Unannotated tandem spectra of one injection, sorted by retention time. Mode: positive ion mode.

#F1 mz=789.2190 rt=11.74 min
ms2 <- data.frame(MZ = c(226.9545, 244.1705, 409.2634, 467.3145, 533.3389, 725.4902, 725.8332, 726.1681, 740.1744, 740.5087, 740.8493, 741.1751, 787.0175, 787.5341),
  rel = c(17, 14, 21, 15, 16, 23, 53, 30, 53, 100, 32, 24, 14, 17))

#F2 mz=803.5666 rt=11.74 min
ms2 <- data.frame(MZ = c(226.9536, 313.2030, 402.2572, 525.3615, 679.4650, 725.4999, 725.8313, 726.1702, 726.4999, 740.1799, 740.5062, 740.8303, 754.8551, 783.5232),
  rel = c(31, 20, 20, 26, 17, 37, 100, 24, 22, 45, 25, 28, 21, 17))

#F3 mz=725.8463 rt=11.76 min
ms2 <- data.frame(MZ = c(380.2470, 389.2487, 409.2679, 438.2881, 438.7882, 447.2920, 467.3051, 467.8103, 496.3311, 505.3329, 525.3513, 563.3718, 621.4156, 679.4566),
  rel = c(70, 64, 100, 99, 55, 87, 86, 61, 98, 63, 59, 53, 57, 73))

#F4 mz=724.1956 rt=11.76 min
ms2 <- data.frame(MZ = c(380.2443, 389.2506, 409.2652, 438.2883, 438.7886, 447.2919, 467.3072, 467.8120, 496.3292, 505.3348, 525.3469, 563.3740, 679.4545, 721.1650),
  rel = c(49, 49, 83, 100, 49, 93, 85, 58, 86, 49, 75, 58, 67, 52))

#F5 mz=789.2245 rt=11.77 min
ms2 <- data.frame(MZ = c(99.0825, 389.2534, 446.2886, 725.4968, 725.8272, 726.1609, 726.4982, 740.1730, 740.5020, 740.8384, 741.1787, 741.4964, 786.5351, 787.5328),
  rel = c(26, 25, 27, 98, 60, 100, 24, 81, 94, 44, 42, 21, 28, 30))

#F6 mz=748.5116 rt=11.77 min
ms2 <- data.frame(MZ = c(725.4981, 725.8317, 726.1660, 726.4990, 726.8333, 727.1686, 745.8356),
  rel = c(86, 100, 65, 38, 12, 6, 4))

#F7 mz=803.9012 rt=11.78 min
ms2 <- data.frame(MZ = c(117.0942, 226.9536, 438.2904, 468.2992, 725.4968, 725.8361, 726.1739, 726.4954, 726.8386, 727.4987, 740.1748, 740.5089, 740.8395, 789.2052),
  rel = c(19, 41, 21, 32, 82, 100, 67, 24, 18, 22, 44, 52, 41, 20))

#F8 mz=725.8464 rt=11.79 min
ms2 <- data.frame(MZ = c(351.2269, 389.2522, 409.2692, 438.2876, 438.7906, 447.2921, 467.3086, 467.8117, 496.3292, 496.8304, 525.3535, 563.3752, 621.4153, 679.4579),
  rel = c(50, 53, 75, 100, 56, 65, 92, 53, 77, 58, 66, 53, 57, 71))

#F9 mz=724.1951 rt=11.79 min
ms2 <- data.frame(MZ = c(157.1064, 380.2471, 409.2675, 438.2878, 447.2907, 467.3070, 467.8118, 496.3307, 505.3365, 525.3494, 554.3738, 563.3771, 621.4156, 679.4590),
  rel = c(46, 49, 61, 100, 58, 84, 49, 85, 44, 72, 47, 58, 60, 67))

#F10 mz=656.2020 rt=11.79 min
ms2 <- data.frame(MZ = c(81.0360, 216.9250, 371.2429, 409.7563, 446.2882, 569.8729, 652.6900, 653.4113),
  rel = c(45, 62, 55, 47, 73, 51, 100, 44))

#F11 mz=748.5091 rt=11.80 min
ms2 <- data.frame(MZ = c(725.4974, 725.8307, 726.1648, 726.5004, 726.8328, 727.1675, 745.1768),
  rel = c(81, 100, 56, 37, 11, 5, 4))

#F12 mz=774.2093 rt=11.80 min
ms2 <- data.frame(MZ = c(380.2447, 424.2810, 453.2905, 496.3389, 583.3909, 725.4957, 725.7386, 725.8328, 726.1653, 726.5016, 726.8307, 737.4949, 754.8530, 755.1836),
  rel = c(17, 13, 14, 13, 15, 100, 13, 95, 62, 29, 12, 12, 30, 22))

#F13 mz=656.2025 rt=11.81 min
ms2 <- data.frame(MZ = c(226.9512, 395.2526, 429.2907, 438.2839, 438.7962, 444.2826, 460.2926, 496.3273, 518.3459, 540.3574, 563.3592, 634.4338, 654.4500),
  rel = c(100, 66, 65, 78, 69, 52, 52, 57, 57, 61, 57, 66, 63))

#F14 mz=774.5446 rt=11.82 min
ms2 <- data.frame(MZ = c(186.1295, 366.2325, 453.2945, 467.3163, 496.3353, 540.3513, 725.5003, 725.8306, 726.1642, 726.5048, 726.8336, 755.5239, 771.5329, 772.7669),
  rel = c(9, 9, 12, 12, 11, 12, 69, 100, 70, 22, 17, 11, 9, 12))

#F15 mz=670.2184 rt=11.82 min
ms2 <- data.frame(MZ = c(666.7111, 666.9448, 667.1962, 667.4478, 667.6407, 667.6979, 667.9489, 668.1967, 668.4567),
  rel = c(9, 51, 100, 67, 5, 42, 24, 8, 5))

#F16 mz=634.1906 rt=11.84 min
ms2 <- data.frame(MZ = c(158.9677, 176.0689, 226.9550, 630.6747, 630.9163, 631.4510),
  rel = c(56, 34, 100, 36, 54, 52))

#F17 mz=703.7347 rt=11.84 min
ms2 <- data.frame(MZ = c(158.9695, 226.9565, 432.2810, 505.3291, 667.4482, 689.2006, 699.9739, 700.2143, 700.4611, 700.7119, 701.4852, 702.1364),
  rel = c(33, 27, 23, 23, 27, 22, 26, 85, 100, 62, 29, 24))

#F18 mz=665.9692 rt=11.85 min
ms2 <- data.frame(MZ = c(158.9657, 226.9521, 380.7339, 409.2718, 467.3073, 467.8130, 496.3335, 505.3283, 554.3629, 645.4348, 645.6810, 663.4313, 663.6872, 664.4243),
  rel = c(39, 86, 27, 34, 39, 33, 50, 26, 32, 35, 29, 100, 27, 46))

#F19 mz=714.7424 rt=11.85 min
ms2 <- data.frame(MZ = c(117.0949, 380.2499, 389.2537, 409.2676, 438.2872, 438.7950, 447.2917, 467.3076, 467.8081, 496.3298, 496.8279, 505.3331, 525.3547, 554.3696),
  rel = c(44, 84, 53, 96, 63, 57, 73, 70, 53, 100, 43, 56, 73, 47))

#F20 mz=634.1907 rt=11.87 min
ms2 <- data.frame(MZ = c(108.0894, 158.9671, 163.0025, 226.9534, 563.3809, 630.9245, 631.1780),
  rel = c(65, 100, 53, 87, 50, 91, 52))

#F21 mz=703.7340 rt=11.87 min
ms2 <- data.frame(MZ = c(158.9689, 226.9523, 482.3178, 692.9755, 699.9621, 700.2097, 700.7169, 701.4648, 701.8059, 702.1482),
  rel = c(48, 85, 54, 43, 56, 100, 57, 57, 76, 69))

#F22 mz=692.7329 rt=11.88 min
ms2 <- data.frame(MZ = c(226.9565, 417.2777, 468.2940, 678.2030, 678.4536, 678.6994, 689.1992, 689.4616, 689.7147, 689.9580, 690.4978),
  rel = c(28, 25, 24, 43, 58, 38, 63, 100, 97, 47, 39))

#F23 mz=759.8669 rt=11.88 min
ms2 <- data.frame(MZ = c(132.1047, 157.1268, 447.2897, 448.2957, 460.3061, 525.3426, 621.4131, 725.4878, 737.4879, 740.1737, 740.5049, 740.8422, 741.1768, 741.5162),
  rel = c(17, 13, 15, 11, 11, 11, 11, 14, 11, 100, 65, 73, 17, 15))

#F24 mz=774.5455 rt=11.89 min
ms2 <- data.frame(MZ = c(395.2523, 402.2618, 409.2678, 438.2886, 482.3176, 482.8123, 511.3385, 540.3587, 593.3892, 725.4943, 725.8299, 726.1616, 726.5118, 726.8434),
  rel = c(16, 16, 17, 23, 27, 20, 17, 21, 18, 96, 100, 69, 21, 19))

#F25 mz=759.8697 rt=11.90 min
ms2 <- data.frame(MZ = c(132.1056, 226.9552, 389.2599, 409.2675, 438.2941, 467.8111, 489.3187, 621.4271, 679.4664, 740.1725, 740.5048, 740.8403, 741.1808, 757.7799),
  rel = c(16, 18, 22, 19, 22, 15, 19, 17, 20, 100, 96, 54, 21, 16))

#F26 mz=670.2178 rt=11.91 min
ms2 <- data.frame(MZ = c(655.9362, 656.1893, 666.4567, 666.7042, 666.9465, 667.1976, 667.4483, 667.6967, 667.9510, 668.2093),
  rel = c(6, 5, 9, 19, 48, 100, 68, 38, 18, 8))

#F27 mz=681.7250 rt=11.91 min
ms2 <- data.frame(MZ = c(417.2678, 645.4363, 666.9529, 667.1935, 667.4507, 667.7017, 670.4340, 678.2068, 678.3900, 678.4510, 678.7065, 678.9539, 679.2101, 679.4595),
  rel = c(14, 12, 27, 20, 21, 14, 11, 100, 14, 94, 84, 49, 15, 38))

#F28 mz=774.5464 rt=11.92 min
ms2 <- data.frame(MZ = c(226.9539, 389.2485, 395.2561, 438.2897, 467.3119, 511.3375, 540.3625, 540.8644, 725.4932, 725.8304, 726.1601, 726.5046, 772.7875, 773.0164),
  rel = c(19, 16, 15, 29, 25, 40, 25, 15, 97, 100, 61, 25, 18, 36))

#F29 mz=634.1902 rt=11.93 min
ms2 <- data.frame(MZ = c(158.9657, 226.9517, 372.2252, 409.2652, 461.2932, 563.3683, 630.6876, 630.9281, 632.4362),
  rel = c(39, 100, 31, 46, 30, 37, 46, 41, 33))

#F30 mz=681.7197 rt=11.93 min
ms2 <- data.frame(MZ = c(226.9523, 645.1864, 665.9498, 666.2127, 666.9545, 667.1983, 667.4623, 670.9402, 678.2066, 678.2823, 678.4521, 678.7040, 678.9605, 679.4581),
  rel = c(22, 24, 22, 15, 18, 44, 27, 16, 94, 24, 100, 60, 19, 65))

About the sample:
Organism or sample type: Mus musculus
Instrument: impact
Health: healthy
Extract: 50% methanol
Time: day 49 post-infection
Treatment: uninfected control
Latitude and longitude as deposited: 32.84 N, 117.26 W
Infection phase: post
Material: feces
Method: LC-MS C18 positive ESI, maXis Impact
Accession: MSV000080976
